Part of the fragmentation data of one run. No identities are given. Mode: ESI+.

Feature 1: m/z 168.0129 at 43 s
116.965, 22; 126.054, 39; 126.985, 26; 130.981, 139; 144.997, 999; 153.997, 32; 168.012, 66

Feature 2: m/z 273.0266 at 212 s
108.044, 225; 116.027, 55; 118.023, 48; 156.010, 999; 157.014, 66; 158.006, 874; 179.968, 26; 273.026, 338

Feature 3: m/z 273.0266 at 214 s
68.049, 20; 108.044, 220; 116.027, 28; 118.023, 25; 156.010, 999; 157.014, 66; 158.006, 916; 273.026, 200

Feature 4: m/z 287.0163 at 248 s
108.044, 123; 132.013, 24; 156.011, 999; 157.014, 40; 158.006, 127; 287.016, 93

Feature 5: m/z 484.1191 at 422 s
117.969, 21; 143.000, 21; 154.041, 22; 202.121, 216; 292.156, 151; 295.144, 54; 307.142, 115; 323.137, 999; 324.146, 48; 422.778, 20; 484.117, 823

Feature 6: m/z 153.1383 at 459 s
57.990, 5; 69.908, 7; 76.005, 6; 101.958, 7; 107.085, 11; 110.017, 6; 111.080, 9; 119.837, 6; 125.059, 19; 135.042, 12; 135.079, 9; 149.991, 7; 153.138, 999

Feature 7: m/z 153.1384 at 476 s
51.032, 6; 68.954, 6; 70.066, 6; 76.027, 7; 107.085, 10; 117.045, 6; 122.069, 6; 125.059, 11; 135.080, 11; 153.138, 999

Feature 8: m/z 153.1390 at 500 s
68.958, 5; 107.084, 6; 111.079, 6; 125.059, 12; 135.043, 6; 135.080, 10; 153.138, 999

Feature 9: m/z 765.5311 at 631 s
57.892, 33; 69.941, 34; 81.042, 46; 102.009, 35; 112.007, 37; 139.015, 144; 184.073, 154; 194.922, 34; 195.002, 413; 198.973, 433; 201.033, 103; 215.979, 34; 216.983, 52; 268.251, 37; 323.084, 68; 373.266, 41; 385.289, 52; 429.315, 96; 457.378, 35; 476.869, 37; 478.423, 35; 562.239, 41; 765.530, 999

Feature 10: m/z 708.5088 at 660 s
55.028, 23; 55.031, 24; 439.200, 76; 495.263, 953; 496.265, 20; 551.325, 999; 553.330, 23; 607.387, 330; 663.448, 44

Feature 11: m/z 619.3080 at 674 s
68.923, 8; 95.085, 11; 152.026, 6; 152.848, 5; 153.052, 6; 154.822, 7; 181.081, 13; 196.841, 5; 323.254, 234; 329.806, 5; 355.209, 8; 363.174, 17; 377.191, 31; 439.337, 15; 447.303, 12; 461.321, 51; 467.368, 5; 489.353, 27; 499.357, 61; 500.359, 8; 539.340, 6; 619.307, 999

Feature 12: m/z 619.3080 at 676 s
53.948, 7; 113.925, 8; 122.893, 7; 193.195, 7; 195.099, 23; 229.064, 7; 241.054, 7; 295.167, 7; 323.254, 266; 349.163, 11; 363.175, 31; 365.906, 7; 368.764, 8; 377.190, 17; 425.324, 16; 433.293, 9; 439.338, 14; 447.308, 28; 461.323, 34; 467.372, 28; 481.038, 7; 489.353, 79; 499.354, 35; 559.558, 8; 619.303, 999

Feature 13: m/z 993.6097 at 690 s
59.975, 10; 75.077, 14; 111.897, 11; 147.064, 12; 200.882, 12; 201.111, 42; 245.810, 12; 274.070, 13; 313.236, 138; 314.238, 26; 401.211, 36; 418.066, 11; 435.361, 12; 481.275, 187; 482.275, 50; 504.002, 13; 535.322, 189; 536.320, 44; 566.477, 12; 680.213, 11; 681.380, 109; 682.369, 38; 735.426, 63; 736.411, 22; 881.463, 23; 939.718, 13; 993.606, 999

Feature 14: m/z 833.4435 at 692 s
270.985, 156; 273.179, 55; 288.995, 31; 323.194, 87; 329.027, 102; 555.218, 999; 556.223, 58; 605.233, 376; 606.228, 21; 833.440, 559

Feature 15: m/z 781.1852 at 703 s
55.900, 19; 70.081, 23; 112.075, 24; 117.055, 25; 158.916, 27; 171.789, 22; 192.101, 25; 198.973, 25; 204.770, 22; 220.769, 22; 236.171, 21; 270.983, 27; 275.937, 26; 296.067, 23; 308.298, 28; 317.925, 24; 377.235, 25; 378.925, 26; 404.334, 25; 518.569, 23; 553.196, 85; 555.217, 136; 606.254, 25; 770.786, 24; 781.182, 999

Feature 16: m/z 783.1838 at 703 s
57.037, 54; 59.055, 60; 74.014, 59; 117.116, 64; 127.120, 71; 144.855, 58; 168.987, 55; 189.154, 65; 248.156, 55; 305.982, 62; 503.397, 75; 515.872, 61; 527.322, 104; 555.212, 216; 557.413, 71; 641.978, 68; 741.817, 59; 773.399, 101; 783.182, 999

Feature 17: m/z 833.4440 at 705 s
71.892, 21; 160.208, 25; 255.000, 22; 270.985, 154; 273.178, 67; 323.194, 131; 329.025, 62; 403.864, 24; 470.992, 22; 471.232, 47; 515.898, 25; 555.218, 999; 564.503, 23; 591.766, 23; 605.232, 402; 712.074, 22; 833.441, 627

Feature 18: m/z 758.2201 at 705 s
73.046, 21; 91.057, 169; 114.073, 31; 149.044, 220; 167.054, 326; 221.083, 106; 223.063, 39; 225.041, 234; 227.022, 46; 239.093, 319; 268.978, 24; 281.049, 133; 285.009, 97; 299.060, 999; 303.019, 28; 322.079, 23; 341.016, 101; 342.996, 29; 344.974, 184; 355.068, 235; 359.026, 626; 373.079, 35; 415.034, 199; 418.998, 25; 429.086, 42; 474.239, 22; 475.001, 24

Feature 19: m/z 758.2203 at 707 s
91.057, 163; 114.073, 41; 149.044, 218; 167.054, 374; 221.084, 93; 225.042, 228; 227.023, 39; 239.094, 297; 268.978, 23; 281.049, 176; 285.008, 110; 299.060, 999; 303.020, 23; 341.016, 95; 344.974, 152; 355.068, 230; 359.026, 619; 415.034, 190; 418.989, 26; 429.085, 45; 433.046, 23

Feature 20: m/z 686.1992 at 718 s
73.046, 76; 91.057, 460; 114.073, 95; 149.044, 177; 167.054, 302; 221.083, 162; 225.041, 336; 226.042, 86; 227.039, 120; 239.093, 388; 240.095, 134; 241.090, 135; 285.007, 160; 287.006, 109; 299.060, 223; 300.061, 90; 301.058, 140; 341.014, 110; 343.014, 156; 355.067, 294; 356.069, 184; 357.065, 378; 359.026, 893; 360.027, 490; 361.024, 999; 420.991, 84; 429.086, 101; 431.085, 157

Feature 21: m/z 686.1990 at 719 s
73.046, 79; 91.057, 431; 114.073, 95; 149.044, 181; 167.054, 354; 221.083, 176; 223.062, 91; 225.042, 363; 226.042, 107; 227.039, 130; 239.094, 393; 240.094, 122; 241.090, 148; 285.008, 194; 287.005, 95; 299.060, 189; 300.061, 75; 301.058, 138; 341.016, 105; 343.015, 130; 355.068, 312; 356.069, 168; 357.066, 365; 359.026, 846; 360.027, 468; 361.024, 999; 420.991, 94; 431.085, 147

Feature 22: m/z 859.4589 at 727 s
57.986, 21; 66.981, 20; 79.950, 22; 103.025, 23; 183.823, 22; 211.753, 20; 235.758, 22; 248.092, 20; 262.206, 20; 270.984, 160; 300.929, 21; 301.208, 62; 321.178, 188; 329.026, 92; 453.681, 21; 555.211, 69; 565.800, 24; 583.248, 999; 603.216, 344; 628.742, 25; 631.248, 24; 859.453, 704

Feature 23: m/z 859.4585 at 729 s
270.985, 162; 288.994, 29; 301.209, 51; 321.179, 111; 329.027, 113; 555.217, 74; 583.248, 999; 603.217, 361; 859.454, 640

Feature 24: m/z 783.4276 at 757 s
87.046, 23; 270.985, 106; 273.178, 104; 329.026, 57; 555.217, 999; 556.220, 131; 783.425, 493

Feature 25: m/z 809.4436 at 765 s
89.937, 36; 270.985, 155; 273.179, 64; 288.996, 30; 299.194, 77; 329.027, 72; 555.218, 999; 556.218, 47; 581.233, 557; 809.440, 863

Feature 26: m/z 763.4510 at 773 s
63.913, 23; 65.986, 24; 93.100, 26; 129.911, 28; 188.849, 26; 195.002, 140; 198.973, 64; 230.993, 68; 243.075, 27; 249.003, 53; 250.005, 33; 251.000, 46; 285.242, 120; 286.244, 45; 307.222, 93; 308.226, 48; 325.233, 635; 326.237, 344; 327.238, 189; 398.122, 30; 470.379, 32; 491.957, 44; 535.430, 999; 536.433, 463; 537.436, 987; 553.241, 46; 619.803, 28

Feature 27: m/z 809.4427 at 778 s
89.938, 41; 270.984, 195; 273.178, 67; 288.994, 45; 299.194, 84; 329.026, 82; 555.218, 999; 556.220, 125; 581.234, 596; 582.237, 104; 809.440, 859

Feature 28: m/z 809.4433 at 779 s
89.937, 41; 270.984, 170; 273.180, 55; 299.194, 82; 329.025, 99; 479.293, 22; 555.218, 999; 556.223, 68; 581.233, 625; 582.237, 51; 583.245, 22; 809.440, 952

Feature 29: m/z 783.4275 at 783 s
270.984, 109; 273.178, 101; 329.025, 48; 555.217, 999; 555.289, 22; 555.324, 26; 556.220, 237; 557.218, 34; 783.423, 461

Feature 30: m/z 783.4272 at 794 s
87.046, 23; 270.984, 107; 273.178, 105; 329.025, 53; 555.217, 999; 556.220, 209; 783.424, 487

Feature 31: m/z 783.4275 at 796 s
270.984, 120; 273.179, 95; 329.026, 44; 555.217, 999; 556.220, 231; 783.424, 472

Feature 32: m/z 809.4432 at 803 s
89.938, 49; 230.991, 21; 270.985, 235; 273.178, 98; 288.994, 29; 299.194, 135; 329.025, 97; 453.275, 23; 555.217, 999; 556.220, 95; 581.233, 820; 582.234, 73; 809.440, 952

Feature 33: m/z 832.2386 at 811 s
73.046, 55; 91.057, 101; 114.073, 40; 149.044, 217; 167.055, 340; 190.071, 22; 209.782, 23; 221.083, 258; 223.062, 27; 225.042, 254; 227.020, 30; 230.276, 23; 239.094, 636; 268.977, 69; 281.049, 161; 283.026, 23; 285.008, 357; 299.060, 942; 303.020, 85; 341.015, 69; 342.995, 33; 344.975, 170; 355.068, 999; 359.026, 478; 373.078, 96; 415.034, 140; 418.995, 105; 485.133, 32

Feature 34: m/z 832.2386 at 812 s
73.046, 38; 91.057, 93; 114.073, 26; 126.841, 22; 149.044, 191; 167.054, 321; 190.070, 44; 221.083, 179; 223.062, 23; 225.042, 240; 227.021, 38; 239.094, 499; 268.978, 58; 281.049, 101; 285.008, 285; 299.060, 805; 303.016, 65; 341.016, 62; 344.974, 155; 355.068, 999; 359.026, 442; 373.077, 92; 400.981, 24; 415.035, 148; 418.992, 103; 429.084, 42; 662.063, 23

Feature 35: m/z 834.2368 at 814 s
73.047, 139; 91.057, 176; 149.044, 275; 167.055, 516; 221.084, 339; 222.085, 106; 225.042, 330; 227.042, 101; 239.094, 824; 240.095, 181; 241.091, 187; 281.048, 152; 285.008, 327; 286.010, 129; 287.008, 123; 299.060, 999; 300.061, 338; 301.058, 401; 344.974, 84; 346.972, 102; 355.068, 982; 356.068, 488; 357.066, 657; 359.026, 404; 360.026, 214; 361.025, 296; 415.035, 98; 417.033, 122

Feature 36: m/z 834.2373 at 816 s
91.057, 168; 149.044, 342; 167.054, 459; 168.055, 93; 169.051, 90; 221.083, 269; 225.041, 312; 239.094, 685; 240.093, 179; 241.090, 147; 281.050, 129; 285.008, 307; 286.010, 104; 287.007, 151; 299.060, 915; 300.060, 363; 301.057, 417; 303.019, 111; 344.975, 130; 355.067, 999; 356.068, 443; 357.065, 563; 359.027, 409; 360.027, 192; 361.024, 234; 415.034, 96; 416.035, 94; 417.032, 100

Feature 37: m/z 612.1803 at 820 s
91.057, 296; 114.073, 76; 149.044, 118; 167.055, 206; 221.083, 131; 223.082, 60; 239.094, 415; 240.095, 126; 241.090, 173; 268.978, 55; 285.008, 245; 286.008, 127; 287.006, 218; 299.060, 375; 300.061, 123; 301.058, 254; 303.021, 62; 305.017, 56; 346.972, 55; 355.068, 544; 356.068, 361; 357.066, 999; 373.082, 59; 375.079, 65; 417.032, 100; 418.993, 62; 419.995, 58; 420.991, 133

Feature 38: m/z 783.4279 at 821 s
87.046, 21; 270.984, 106; 273.178, 71; 329.024, 55; 555.217, 999; 783.425, 529

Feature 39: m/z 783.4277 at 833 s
87.046, 29; 270.985, 107; 273.178, 82; 307.223, 22; 329.025, 62; 453.278, 28; 555.217, 999; 783.425, 509

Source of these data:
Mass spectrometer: LTQ Orbitrap Elite
Study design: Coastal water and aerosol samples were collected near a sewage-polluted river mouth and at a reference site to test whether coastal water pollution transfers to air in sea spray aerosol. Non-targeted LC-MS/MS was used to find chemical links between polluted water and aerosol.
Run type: pooled QC
Study: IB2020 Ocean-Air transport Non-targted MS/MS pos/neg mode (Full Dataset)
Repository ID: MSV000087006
